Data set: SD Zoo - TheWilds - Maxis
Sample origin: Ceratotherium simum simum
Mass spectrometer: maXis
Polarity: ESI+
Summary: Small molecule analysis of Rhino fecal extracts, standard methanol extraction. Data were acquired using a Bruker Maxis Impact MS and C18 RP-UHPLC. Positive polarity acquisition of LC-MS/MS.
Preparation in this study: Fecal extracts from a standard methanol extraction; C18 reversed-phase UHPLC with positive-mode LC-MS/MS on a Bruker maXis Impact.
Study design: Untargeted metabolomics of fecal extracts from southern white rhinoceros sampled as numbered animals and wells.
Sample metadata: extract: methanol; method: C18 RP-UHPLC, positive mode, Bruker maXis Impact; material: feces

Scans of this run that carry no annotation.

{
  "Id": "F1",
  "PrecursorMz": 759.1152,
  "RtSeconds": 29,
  "mzs": [622.027, 138.092, 121.066, 623.030, 122.068],
  "intensities": [999, 231, 157, 87, 47]
}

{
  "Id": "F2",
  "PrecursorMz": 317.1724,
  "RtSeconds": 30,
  "mzs": [317.172, 158.081, 174.113, 229.115, 301.127, 227.020, 144.101, 112.076, 260.090, 136.078, 121.103, 249.137, 170.060, 187.028, 213.093, 297.114, 200.109, 255.092],
  "intensities": [999, 175, 126, 93, 89, 85, 64, 62, 58, 57, 50, 50, 47, 46, 46, 45, 45, 45]
}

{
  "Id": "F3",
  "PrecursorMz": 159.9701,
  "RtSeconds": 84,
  "mzs": [144.082, 143.074, 115.055, 117.058, 155.062, 145.084, 103.055, 144.049, 127.056, 118.067, 89.040, 104.047],
  "intensities": [999, 451, 193, 134, 89, 71, 69, 68, 64, 63, 58, 56]
}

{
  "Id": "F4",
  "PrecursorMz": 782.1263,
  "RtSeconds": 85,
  "mzs": [144.082, 622.030, 161.108, 145.083, 162.117],
  "intensities": [999, 222, 184, 108, 34]
}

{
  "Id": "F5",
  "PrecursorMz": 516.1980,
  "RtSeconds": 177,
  "mzs": [313.120, 339.102, 314.123, 295.111, 148.076, 340.101, 514.276, 454.201, 187.110, 269.125, 516.195, 197.080, 287.083, 309.039, 315.108, 137.059, 296.113, 327.087, 357.123, 174.058, 208.095, 269.038, 417.068],
  "intensities": [999, 191, 153, 104, 87, 56, 55, 51, 44, 43, 42, 41, 40, 39, 38, 38, 38, 36, 36, 35, 34, 34, 34]
}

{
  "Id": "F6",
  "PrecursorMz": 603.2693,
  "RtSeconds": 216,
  "mzs": [415.164, 263.082, 245.071, 227.060, 416.169, 264.084, 246.074, 417.167, 433.177, 281.093],
  "intensities": [999, 694, 443, 277, 227, 77, 49, 49, 48, 36]
}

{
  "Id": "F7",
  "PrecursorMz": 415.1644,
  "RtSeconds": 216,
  "mzs": [245.071, 263.082, 227.060, 209.050, 246.076, 264.086, 281.091, 415.163, 171.033, 228.062, 189.043],
  "intensities": [999, 792, 698, 186, 114, 96, 93, 80, 59, 50, 48]
}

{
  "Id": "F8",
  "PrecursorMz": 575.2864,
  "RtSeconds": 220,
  "mzs": [311.140, 450.204, 309.124, 310.131, 451.206, 312.145, 452.214, 575.289, 265.137, 313.150, 434.213, 321.084, 140.073, 573.248, 266.138, 313.111, 181.082, 420.100, 182.082, 131.085, 279.114, 267.149, 387.078, 255.120, 314.156, 431.146, 465.125, 309.180],
  "intensities": [999, 761, 726, 445, 314, 280, 259, 149, 98, 92, 89, 73, 60, 53, 49, 48, 45, 44, 42, 41, 39, 39, 38, 37, 37, 37, 37, 36]
}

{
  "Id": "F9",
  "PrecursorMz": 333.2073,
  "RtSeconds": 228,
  "mzs": [267.103, 225.092, 249.092, 331.209, 221.097, 268.105, 207.080, 277.088, 295.097, 253.088, 271.097, 173.060, 197.097, 107.049, 239.110, 250.092, 296.099, 145.065, 210.069, 226.093, 211.075, 179.087, 278.090, 222.101, 182.073, 269.113, 258.112, 119.086],
  "intensities": [999, 704, 694, 554, 326, 262, 228, 198, 161, 134, 106, 104, 100, 98, 96, 94, 91, 87, 80, 76, 65, 63, 55, 54, 51, 45, 45, 44]
}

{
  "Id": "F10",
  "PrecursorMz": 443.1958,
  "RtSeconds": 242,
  "mzs": [277.099, 259.086, 241.076, 266.175, 223.065, 302.193, 278.100, 443.190, 260.089, 295.108, 279.099, 185.047, 131.086, 135.081, 209.078, 321.104, 441.208, 143.087, 440.239, 135.120, 161.103, 228.048, 181.080, 235.132, 329.151, 261.119, 295.156, 369.196],
  "intensities": [999, 740, 447, 125, 120, 106, 105, 95, 81, 59, 56, 55, 54, 53, 53, 48, 47, 46, 45, 43, 42, 41, 40, 38, 36, 36, 36, 35]
}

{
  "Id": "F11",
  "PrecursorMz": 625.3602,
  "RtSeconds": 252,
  "mzs": [622.029, 623.033, 540.008, 477.990, 468.252, 558.020, 593.335, 393.971, 455.989, 475.996],
  "intensities": [999, 217, 145, 58, 51, 46, 38, 35, 32, 31]
}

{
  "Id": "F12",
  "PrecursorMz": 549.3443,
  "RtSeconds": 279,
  "mzs": [300.184, 299.176, 549.340, 425.268, 301.186, 424.257, 426.273, 137.059, 547.328, 547.357, 237.110, 123.043, 427.272, 285.165, 181.084, 205.091, 293.142, 341.064, 163.152, 197.129, 241.165, 511.304, 189.165, 441.209],
  "intensities": [999, 526, 315, 300, 156, 118, 97, 94, 88, 87, 60, 49, 48, 43, 39, 36, 36, 36, 35, 33, 31, 31, 30, 30]
}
